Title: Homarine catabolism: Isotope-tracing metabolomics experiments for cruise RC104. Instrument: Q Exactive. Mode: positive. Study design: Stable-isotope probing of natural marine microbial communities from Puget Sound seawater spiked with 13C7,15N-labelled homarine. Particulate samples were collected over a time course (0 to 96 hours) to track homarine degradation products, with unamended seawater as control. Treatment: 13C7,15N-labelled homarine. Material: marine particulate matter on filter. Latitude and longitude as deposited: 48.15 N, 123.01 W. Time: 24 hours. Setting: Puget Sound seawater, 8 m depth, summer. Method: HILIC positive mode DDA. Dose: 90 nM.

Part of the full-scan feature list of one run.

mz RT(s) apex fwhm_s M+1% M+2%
316.1881 193 8.0e3 186 - -
213.1386 193 7.3e3 179 - -
148.0345 194 7.0e3 182 - -
84.0813 194 6.9e3 79 - -
122.0715 196 6.3e3 33 - -
278.2024 200 6.2e3 83 - -
268.1471 202 1.2e4 33 - -
147.9836 202 9.3e3 198 - -
367.3317 202 9.2e3 46 - -
247.1652 203 6.8e3 141 - -
203.1391 205 1.4e4 49 - -
88.1126 205 1.0e4 208 - -
170.1539 205 5.8e3 24 - -
138.0549 206 1.1e4 133 - -
82.0657 208 2.0e4 34 - -
234.9177 208 1.5e4 62 - -
253.9236 208 6.1e3 22 - -
187.1264 208 6.0e3 158 - -
142.0975 211 2.9e4 28 - -
272.2582 211 5.9e3 41 - -
166.1074 212 6.7e3 65 - -
140.0818 215 6.0e3 22 - -
246.0365 217 1.2e4 28 - -
83.2571 218 5.9e3 30 - -
84.0580 220 3.7e4 158 - -
74.0607 220 1.3e4 59 - -
101.0713 220 1.2e4 239 - -
150.1125 221 5.0e4 41 - -
111.0556 221 2.5e4 35 - -
371.3630 223 6.2e3 30 - -
328.1600 223 6.2e3 34 - -
254.1597 224 7.0e3 52 - -
253.1061 224 5.8e3 31 - -
140.0212 224 5.8e3 25 - -
136.0618 226 4.4e4 43 - -
155.0339 226 1.6e4 30 - -
217.1069 226 1.0e4 13 - -
215.0889 226 9.7e3 89 - -
219.1227 226 8.9e3 39 - -
246.2427 226 7.3e3 65 - -
118.1229 226 7.0e3 53 - -
130.9666 226 6.1e3 150 - -
250.8916 226 6.0e3 25 - -
282.1546 226 6.0e3 42 - -
128.0707 229 1.2e4 24 - -
270.1546 230 7.2e3 37 - -
709.5145 230 6.7e3 72 - -
188.9577 230 5.8e3 69 - -
141.0658 230 5.7e3 43 - -
131.1625 232 6.3e3 125 - -
116.0708 233 3.5e4 28 - -
166.9749 233 6.8e3 179 - -
233.1496 233 6.5e3 44 - -
111.0444 234 8.7e3 32 - -
217.1067 234 6.6e3 22 - -
213.0945 236 6.0e3 52 - -
145.0972 237 1.9e4 37 - -
98.0605 237 7.3e3 74 - -
229.1546 237 5.8e3 38 - -
170.1175 239 1.7e4 41 - -
225.1960 239 7.3e3 152 - -
188.1281 240 1.1e4 35 - -
233.1859 240 8.9e3 47 - -
279.0450 240 6.5e3 38 - -
216.0964 243 1.0e4 75 - -
223.1176 245 2.0e4 28 - -
205.1071 245 1.2e4 27 - -
213.0935 245 6.2e3 24 - -
238.1800 249 6.9e3 69 - -
151.0116 251 8.0e3 193 - -
213.0946 251 7.1e3 16 - -
242.1579 251 6.3e3 162 - -
240.1442 252 7.2e3 18 - -
216.0664 255 6.7e3 187 - -
189.1234 258 1.5e4 59 - -
180.0654 258 8.3e3 46 - -
336.1651 258 7.1e3 33 - -
206.1904 258 5.8e3 92 - -
188.0860 262 1.4e4 33 - -
215.0891 262 1.1e4 59 - -
162.0703 262 1.1e4 22 - -
202.2165 262 8.1e3 54 - -
156.9542 262 7.9e3 28 - -
128.0465 264 1.1e4 21 - -
125.0364 264 8.8e3 32 - -
261.1433 264 6.9e3 163 - -
131.0565 265 1.0e4 29 - -
113.0712 265 7.6e3 151 - -
228.0688 267 1.4e4 245 - -
392.2874 267 1.0e4 96 - -
127.0494 267 7.4e3 25 - -
172.1525 271 1.0e4 208 - -
186.1853 271 8.2e3 119 - -
246.0542 273 3.4e4 30 - -
117.1025 273 1.4e4 33 - -
291.1119 273 9.6e3 30 - -
80.9485 273 6.2e3 96 - -
125.0823 274 6.1e3 47 - -
144.1383 276 1.7e4 37 - -
83.0560 276 1.6e4 8 - -
83.0658 276 1.2e4 10 - -
294.2062 276 6.3e3 47 - -
200.9804 277 6.2e3 21 - -
127.0326 279 3.1e4 38 - -
216.0603 279 1.2e4 30 - -
189.0690 279 7.5e3 30 - -
152.1281 279 6.6e3 16 - -
112.0621 280 1.9e4 30 - -
115.0868 282 1.7e4 31 - -
137.0685 283 6.8e3 22 - -
269.1165 283 6.6e3 25 - -
203.1065 283 6.3e3 65 - -
274.1396 283 5.8e3 15 - -
86.0970 285 8.0e3 89 - -
272.2583 288 7.6e3 62 - -
143.0274 288 6.7e3 38 - -
371.3630 288 6.5e3 85 - -
174.1853 289 7.0e3 63 - -
334.3102 289 6.8e3 142 - -
270.1107 289 6.7e3 38 - -
170.1539 289 6.5e3 72 - -
235.9129 289 6.4e3 46 - -
171.1379 289 6.0e3 74 - -
163.0964 289 5.8e3 31 - -
226.1284 292 2.9e4 35 - -
209.1020 293 5.3e4 32 - -
162.0549 293 6.4e3 50 - -
321.1654 295 1.1e4 25 - -
254.1597 295 9.1e3 41 - -
273.1080 295 6.9e3 40 - -
232.1542 296 1.1e4 49 - -
134.1176 296 9.4e3 32 - -
272.1046 296 9.2e3 40 - -
160.9014 298 8.3e3 169 - -
276.1077 299 1.6e4 32 - -
213.0942 299 6.7e3 53 - -
269.1010 301 2.1e4 32 - -
199.1111 301 1.4e4 19 - -
271.1076 301 1.2e4 34 - -
271.1013 301 8.6e3 26 - -
399.3579 301 6.7e3 111 - -
304.2480 301 6.1e3 186 - -
120.1021 301 5.9e3 16 - -
215.0891 302 9.8e3 24 - -
272.1109 302 8.4e3 28 - -
274.1113 302 6.8e3 29 - -
141.0722 304 7.3e3 33 - -
354.3364 304 6.6e3 140 - -
680.4798 305 7.4e3 170 - -
217.1586 305 6.5e3 176 - -
199.1805 307 1.1e4 176 - -
213.0947 307 8.6e3 12 - -
199.1693 307 6.7e3 180 - -
170.0811 307 6.5e3 59 - -
247.8845 307 6.2e3 9 - -
160.0618 307 6.1e3 18 - -
136.0515 308 7.3e3 13 - -
83.2571 308 6.2e3 87 - -
82.8655 308 6.2e3 149 - -
119.0354 309 9.8e3 29 - -
139.0528 311 2.3e4 25 - -
296.0513 311 5.8e3 117 - -
243.1372 312 1.4e4 23 - -
142.0693 312 1.1e4 28 - -
284.1702 312 8.7e3 50 - -
140.0562 314 3.7e4 26 - -
146.0811 314 6.9e3 77 - -
125.0904 314 5.8e3 29 - -
123.0936 315 6.4e3 27 - -
128.0707 317 7.5e3 50 - -
158.0812 318 7.0e3 151 - -
145.0783 320 4.3e4 6 - -
179.1179 320 6.3e3 90 - -
148.0967 320 5.8e3 28 - -
84.0579 321 3.2e4 10 - -
258.1698 321 9.9e3 43 - -
231.0839 321 6.8e3 13 - -
187.1441 323 6.8e3 168 - -
102.0666 323 6.3e3 82 - -
229.1910 324 8.4e3 30 - -
156.1383 326 5.8e3 184 - -
141.9545 329 6.6e3 83 - -
709.5146 329 6.2e3 14 - -
427.3892 329 5.8e3 97 - -
450.2484 330 7.5e3 37 - -
116.1072 331 1.4e4 35 - -
60.0581 331 8.2e3 34 - -
219.1339 331 8.0e3 10 - -
246.2427 331 6.5e3 58 - -
140.0588 333 9.0e3 9 - -
156.1496 333 7.2e3 119 - -
213.0942 333 6.7e3 12 - -
432.1268 333 5.9e3 10 - -
166.0499 334 9.8e3 46 - -
118.1229 334 7.5e3 56 - -
130.9666 334 6.8e3 29 - -
142.0863 334 6.7e3 38 - -
324.0736 336 1.8e4 27 - -
225.0294 336 1.1e4 34 - -
409.0510 336 8.2e3 11 - -
